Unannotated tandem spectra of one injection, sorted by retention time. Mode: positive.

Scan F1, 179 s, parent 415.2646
	(87.047,7)
	(89.062,100)
	(90.065,5)
	(133.089,97)
	(134.094,7)
	(177.117,23)
	(231.059,5)
	(239.134,5)

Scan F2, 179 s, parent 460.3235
	(89.062,38)
	(133.089,68)
	(134.093,6)
	(177.117,35)
	(213.050,15)
	(221.144,7)
	(229.080,5)
	(231.060,38)
	(247.091,20)
	(249.072,53)
	(250.076,4)
	(283.165,5)
	(287.087,26)
	(288.092,4)
	(305.099,100)
	(306.102,10)
	(327.213,4)
	(371.241,5)
	(415.264,28)
	(416.267,5)
	(440.185,10)
	(458.198,16)
	(460.325,12)

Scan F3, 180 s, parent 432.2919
	(87.046,6)
	(89.062,100)
	(90.066,4)
	(133.089,100)
	(134.093,8)
	(177.117,32)
	(415.265,13)

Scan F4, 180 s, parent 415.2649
	(89.062,100)
	(90.066,4)
	(107.074,5)
	(133.089,63)
	(134.092,6)
	(177.117,12)
	(231.062,5)
	(239.130,7)
	(249.071,5)

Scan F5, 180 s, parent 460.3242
	(89.062,22)
	(133.090,36)
	(177.117,22)
	(211.100,4)
	(213.051,12)
	(229.080,4)
	(231.061,47)
	(247.092,16)
	(249.071,60)
	(271.125,9)
	(283.157,5)
	(283.184,4)
	(287.087,41)
	(305.099,100)
	(306.102,10)
	(415.266,16)
	(458.204,4)
	(460.321,7)

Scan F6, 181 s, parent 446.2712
	(87.046,17)
	(89.062,38)
	(103.042,100)
	(104.045,5)
	(131.074,11)
	(133.089,48)
	(147.069,12)
	(163.101,4)
	(175.101,9)
	(177.117,16)
	(393.219,23)
	(429.245,6)

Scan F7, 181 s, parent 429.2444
	(87.047,23)
	(89.062,44)
	(103.042,100)
	(104.045,4)
	(131.074,9)
	(133.089,41)
	(147.069,8)
	(175.102,6)
	(177.116,10)

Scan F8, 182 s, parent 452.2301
	(393.220,100)
	(394.224,18)
	(452.231,91)

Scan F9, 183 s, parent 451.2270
	(393.221,23)
	(394.225,4)
	(451.227,100)

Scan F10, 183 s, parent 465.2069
	(349.193,4)
	(407.199,33)
	(408.204,6)
	(465.207,100)

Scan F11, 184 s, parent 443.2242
	(87.047,11)
	(89.062,10)
	(103.042,100)
	(104.045,4)
	(131.073,8)
	(133.089,15)
	(147.069,10)
	(215.065,4)
	(217.080,12)
	(233.072,4)
	(235.092,17)
	(261.108,5)
	(267.163,7)
	(285.110,7)
	(441.227,9)

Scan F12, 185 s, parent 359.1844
	(99.048,4)
	(105.036,26)
	(163.081,35)
	(164.084,5)
	(181.059,6)
	(197.054,4)
	(199.070,16)
	(215.066,10)
	(217.081,75)
	(218.086,7)
	(233.076,20)
	(235.092,100)
	(236.095,11)
	(253.103,5)
	(357.195,4)

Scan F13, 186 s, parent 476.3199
	(87.046,5)
	(89.062,77)
	(90.066,4)
	(133.090,100)
	(134.093,8)
	(177.118,38)
	(221.145,6)
	(249.125,4)
	(459.293,17)

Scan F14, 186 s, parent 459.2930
	(87.046,5)
	(89.062,98)
	(90.066,4)
	(133.090,100)
	(134.093,7)
	(177.117,28)

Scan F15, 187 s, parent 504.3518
	(89.062,47)
	(131.075,5)
	(133.090,100)
	(134.093,7)
	(177.117,55)
	(178.121,5)
	(221.146,11)
	(249.122,4)
	(265.173,7)
	(415.264,4)
	(459.293,48)
	(460.294,10)
	(504.352,41)

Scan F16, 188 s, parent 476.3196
	(87.046,6)
	(89.062,87)
	(90.065,4)
	(103.042,6)
	(133.090,100)
	(134.093,7)
	(177.117,36)
	(221.145,5)
	(459.293,14)

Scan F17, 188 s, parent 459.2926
	(87.046,5)
	(89.062,100)
	(133.090,84)
	(134.093,6)
	(177.118,20)

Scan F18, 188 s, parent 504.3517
	(89.063,47)
	(127.043,5)
	(133.090,100)
	(134.093,8)
	(175.082,6)
	(177.117,39)
	(181.057,4)
	(187.081,6)
	(205.092,41)
	(206.097,11)
	(207.108,16)
	(219.109,9)
	(221.144,11)
	(249.122,11)
	(265.153,6)
	(267.165,5)
	(303.132,5)
	(321.145,4)
	(415.266,7)
	(459.291,40)
	(460.300,7)
	(504.352,39)

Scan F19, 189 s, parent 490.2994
	(87.047,16)
	(89.062,41)
	(103.042,100)
	(131.074,13)
	(133.090,68)
	(134.092,5)
	(147.070,18)
	(163.101,5)
	(175.101,10)
	(177.117,23)
	(191.097,6)
	(207.129,5)
	(221.145,4)
	(235.124,5)
	(437.248,30)
	(473.272,8)

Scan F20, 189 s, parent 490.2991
	(87.047,19)
	(89.062,42)
	(103.042,100)
	(103.078,4)
	(104.045,4)
	(131.073,11)
	(133.090,56)
	(147.069,16)
	(163.102,5)
	(175.101,10)
	(177.118,20)
	(191.097,5)
	(437.248,36)
	(473.272,8)

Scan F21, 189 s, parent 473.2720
	(87.047,18)
	(89.062,69)
	(103.042,100)
	(131.074,8)
	(133.090,63)
	(134.093,7)
	(147.070,7)
	(175.100,5)
	(177.117,16)
	(249.081,5)
	(459.294,5)

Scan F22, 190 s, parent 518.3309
	(87.048,13)
	(89.062,57)
	(103.041,100)
	(111.086,11)
	(125.099,11)
	(131.073,11)
	(133.068,10)
	(133.090,94)
	(147.071,22)
	(147.120,11)
	(149.060,18)
	(163.100,13)
	(175.101,14)
	(177.118,37)
	(181.056,11)
	(191.096,10)
	(193.072,10)
	(207.130,11)
	(221.149,10)
	(235.125,16)
	(249.077,16)
	(249.121,13)
	(263.101,10)
	(265.112,16)
	(265.150,20)
	(279.129,14)
	(281.144,64)
	(291.127,82)
	(292.135,11)
	(293.143,12)
	(323.161,14)
	(337.113,11)
	(473.274,40)
	(474.280,14)
	(515.218,13)
	(518.331,54)

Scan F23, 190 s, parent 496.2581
	(267.164,4)
	(437.248,82)
	(438.251,17)
	(496.258,100)

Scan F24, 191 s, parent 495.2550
	(151.043,3)
	(153.059,1)
	(181.055,1)
	(251.134,3)
	(265.114,3)
	(265.148,1)
	(267.164,15)
	(268.167,2)
	(281.144,2)
	(295.147,1)
	(435.230,1)
	(437.246,21)
	(438.253,4)
	(493.273,2)
	(495.255,100)

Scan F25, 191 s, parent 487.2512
	(87.046,7)
	(89.063,15)
	(103.042,100)
	(104.046,4)
	(131.073,7)
	(133.090,19)
	(147.069,12)
	(177.118,5)
	(181.055,6)
	(185.088,6)
	(211.139,4)
	(267.165,6)

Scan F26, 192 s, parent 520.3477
	(87.046,5)
	(89.062,70)
	(133.090,100)
	(134.093,7)
	(177.118,39)
	(221.145,7)
	(271.139,8)
	(503.321,18)
	(504.325,5)

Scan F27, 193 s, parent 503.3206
	(87.047,7)
	(89.062,92)
	(90.066,5)
	(133.090,100)
	(134.094,8)
	(177.118,28)

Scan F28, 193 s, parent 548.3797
	(89.062,43)
	(133.090,100)
	(134.094,7)
	(177.118,49)
	(178.121,4)
	(221.145,10)
	(265.172,6)
	(459.295,4)
	(503.321,36)
	(504.326,9)
	(548.380,47)

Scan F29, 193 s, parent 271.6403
	(100.994,10)
	(119.005,21)
	(124.995,4)
	(126.048,7)
	(137.016,15)
	(139.056,23)
	(145.021,26)
	(148.060,11)
	(152.064,5)
	(155.028,6)
	(161.070,59)
	(163.033,78)
	(164.036,5)
	(174.077,15)
	(181.043,56)
	(182.046,5)
	(183.083,27)
	(189.049,38)
	(196.091,13)
	(205.046,7)
	(205.097,23)
	(207.060,97)
	(208.064,6)
	(218.105,9)
	(225.071,22)
	(227.111,30)
	(233.076,57)
	(234.079,6)
	(249.124,45)
	(251.087,100)
	(252.090,9)
	(259.094,5)

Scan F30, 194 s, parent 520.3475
	(87.046,6)
	(89.062,75)
	(90.066,4)
	(103.042,4)
	(133.090,100)
	(134.093,7)
	(177.117,37)
	(221.145,7)
	(503.321,16)
	(504.324,4)

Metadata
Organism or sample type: Homo sapiens
Mass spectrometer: maXis
Preparation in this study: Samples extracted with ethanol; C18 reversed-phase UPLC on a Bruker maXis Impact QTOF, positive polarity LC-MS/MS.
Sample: method: C18 RP-UPLC maXis Impact positive mode; material: feces; clinical group: healthy late preterm infant
